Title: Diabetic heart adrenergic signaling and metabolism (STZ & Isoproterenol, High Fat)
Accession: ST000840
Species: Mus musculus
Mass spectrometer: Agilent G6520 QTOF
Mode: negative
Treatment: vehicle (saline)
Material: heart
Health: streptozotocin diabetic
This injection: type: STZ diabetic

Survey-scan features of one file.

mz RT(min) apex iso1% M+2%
479.160 27.37 1.1e3 - -
407.267 27.39 1.4e3 - -
196.897 27.39 1.1e3 - -
269.237 27.39 9.4e2 - -
138.937 27.39 8.1e2 - -
156.943 27.41 8.2e2 - -
349.193 27.41 7.9e2 - -
635.340 27.41 7.8e2 - -
307.184 27.42 1.7e3 - -
599.301 27.42 1.5e3 - -
311.104 27.42 9.2e2 - -
339.190 27.44 2.2e3 25 -
461.264 27.44 1.0e3 - -
381.222 27.44 8.1e2 - -
427.126 27.46 2.0e3 43 -
485.070 27.46 1.9e3 39 103
593.114 27.46 1.2e3 49 -
587.091 27.46 8.5e2 53 -
445.118 27.47 3.7e3 21 -
579.063 27.47 2.6e3 44 46
524.268 27.47 1.5e3 - -
463.109 27.47 1.1e3 - -
351.208 27.47 1.0e3 - -
289.053 27.47 9.5e2 - -
487.265 27.47 9.0e2 44 -
446.116 27.47 8.4e2 - -
233.039 27.47 7.8e2 - -
214.906 27.49 1.2e3 - -
284.259 27.49 1.1e3 - -
972.480 27.49 8.8e2 - -
395.240 27.51 1.1e3 - -
693.954 27.51 9.2e2 - -
517.127 27.51 9.0e2 - -
539.126 27.51 7.9e2 - -
321.200 27.52 1.5e3 - -
556.308 27.52 9.3e2 - -
595.112 27.52 8.0e2 - -
269.239 27.54 1.9e3 21 -
971.481 27.54 1.6e3 51 -
262.999 27.54 1.4e3 - -
174.949 27.54 9.1e2 - -
828.968 27.56 1.7e3 17 -
743.522 27.57 9.5e2 - -
667.357 27.59 8.3e2 - -
711.922 27.59 8.2e2 - -
462.256 27.59 8.1e2 - -
156.941 27.59 7.9e2 - -
312.899 27.60 1.5e3 26 -
393.230 27.62 2.1e3 21 -
274.872 27.62 8.8e2 - -
260.909 27.62 8.7e2 - -
856.494 27.62 7.9e2 - -
559.457 27.64 1.4e3 44 -
925.495 27.65 1.6e3 - -
171.096 27.69 8.4e2 - -
487.267 27.69 8.3e2 - -
923.482 27.70 4.2e3 54 -
926.500 27.70 9.6e2 51 -
480.955 27.70 8.7e2 - -
275.093 27.70 8.4e2 - -
623.333 27.72 2.5e3 39 -
124.002 27.72 7.9e2 - -
938.979 27.74 1.3e3 - -
766.516 27.74 8.3e2 - -
194.902 27.75 3.4e3 - -
234.915 27.75 1.0e3 - -
275.099 27.75 8.1e2 - -
369.219 27.77 7.9e2 - -
461.741 27.79 8.4e2 - -
479.162 27.82 3.3e3 39 21
792.537 27.82 1.0e3 - -
461.248 27.84 1.6e3 - -
765.508 27.85 8.5e2 - -
288.900 27.87 1.2e3 - -
660.184 27.87 1.1e3 - -
820.507 27.87 8.2e2 - -
886.528 27.90 2.6e3 - -
897.574 27.90 9.3e2 - -
713.168 27.92 3.9e3 69 64
280.226 27.94 1.1e3 - -
716.170 27.94 1.1e3 60 -
437.257 27.94 1.0e3 - -
742.518 27.95 2.4e3 - -
247.035 27.97 9.5e2 - -
380.963 27.97 9.3e2 - -
885.526 27.99 4.4e3 - -
442.121 27.99 1.4e3 - -
325.020 28.00 1.0e3 - -
991.929 28.00 8.8e2 - -
561.472 28.02 8.4e2 - -
116.959 28.04 1.1e3 - -
480.293 28.04 9.3e2 - -
863.532 28.05 2.2e3 - -
214.906 28.05 8.7e2 - -
539.125 28.05 8.2e2 - -
890.543 28.07 2.0e3 - -
696.159 28.07 9.6e2 - -
577.120 28.09 1.3e3 - -
575.101 28.10 1.2e3 - -
579.121 28.10 1.0e3 - -
850.524 28.10 8.6e2 - -
911.540 28.12 2.1e3 64 -
197.800 28.14 1.1e3 - -
465.283 28.14 1.1e3 - -
805.509 28.14 9.0e2 - -
773.132 28.15 2.6e3 69 66
766.519 28.15 1.1e3 - -
275.096 28.15 8.4e2 - -
176.037 28.17 1.1e3 - -
897.563 28.17 1.1e3 - -
927.508 28.17 7.8e2 - -
819.527 28.20 2.2e3 - -
329.275 28.20 1.0e3 - -
430.961 28.20 8.8e2 - -
849.523 28.22 2.0e3 - -
289.049 28.22 1.2e3 - -
831.269 28.22 8.0e2 - -
306.064 28.22 7.9e2 - -
743.520 28.23 1.3e3 - -
589.153 28.25 1.8e3 50 62
925.492 28.25 9.5e2 - -
553.178 28.27 1.0e3 - -
802.516 28.28 1.1e3 - -
272.876 28.30 9.5e2 - -
850.526 28.32 8.1e2 - -
838.526 28.33 1.8e3 - -
680.142 28.33 8.9e2 - -
681.138 28.35 1.9e3 45 -
327.223 28.37 8.0e2 - -
679.139 28.42 1.7e3 - -
602.216 28.45 1.1e3 - -
791.551 28.45 1.1e3 - -
247.041 28.45 8.2e2 - -
872.530 28.47 1.1e3 - -
262.995 28.47 1.1e3 - -
813.512 28.48 1.2e3 - -
392.277 28.48 8.2e2 - -
804.531 28.50 1.1e3 - -
802.522 28.52 1.2e3 - -
134.889 28.53 1.4e3 - -
699.455 28.55 9.9e2 - -
367.232 28.57 2.4e3 - -
325.023 28.57 1.1e3 - -
275.099 28.58 8.4e2 - -
392.282 28.60 9.9e2 - -
846.497 28.62 1.1e3 - -
233.917 28.62 8.6e2 - -
332.260 28.65 1.3e3 - -
699.453 28.67 1.1e3 - -
389.294 28.67 1.0e3 - -
367.232 28.68 2.8e3 29 44
325.019 28.68 1.2e3 - -
592.343 28.68 1.0e3 - -
770.476 28.68 7.9e2 - -
1185.702 28.70 3.7e3 - -
792.540 28.70 1.5e3 - -
820.502 28.70 1.2e3 - -
445.212 28.73 1.0e3 - -
912.541 28.73 8.7e2 - -
698.155 28.75 1.9e3 42 -
391.276 28.77 2.9e3 24 -
801.453 28.77 8.3e2 - -
900.543 28.80 3.4e3 - -
247.035 28.80 1.5e3 - -
697.154 28.82 3.7e3 - -
659.181 28.82 2.9e3 55 33
138.935 28.82 8.2e2 - -
311.158 28.82 8.1e2 - -
637.195 28.83 1.3e3 - -
286.903 28.83 1.0e3 - -
259.911 28.83 9.0e2 - -
813.508 28.85 8.6e2 - -
693.953 28.87 8.4e2 - -
1186.707 28.88 3.0e3 - -
789.969 28.88 9.7e2 - -
262.999 28.88 8.7e2 - -
907.239 28.90 1.0e3 77 -
854.256 28.90 8.0e2 - -
853.254 28.91 8.7e2 - -
673.232 28.93 1.1e3 61 36
1189.729 28.93 1.1e3 - -
813.517 28.93 9.7e2 44 -
330.969 28.93 8.4e2 - -
709.207 28.95 2.0e3 51 61
901.545 28.95 1.2e3 - -
520.097 28.95 1.2e3 - -
805.505 28.95 7.9e2 - -
443.228 28.98 1.0e3 - -
265.138 29.00 1.2e3 - -
660.180 29.00 9.1e2 - -
284.258 29.00 8.4e2 - -
194.898 29.01 1.1e3 - -
380.963 29.01 8.9e2 - -
1188.720 29.03 1.4e3 - -
820.491 29.03 1.1e3 - -
699.462 29.05 1.6e3 - -
146.022 29.06 1.0e3 - -
802.522 29.06 9.9e2 - -
259.913 29.06 8.4e2 - -
1187.715 29.08 2.7e3 - -
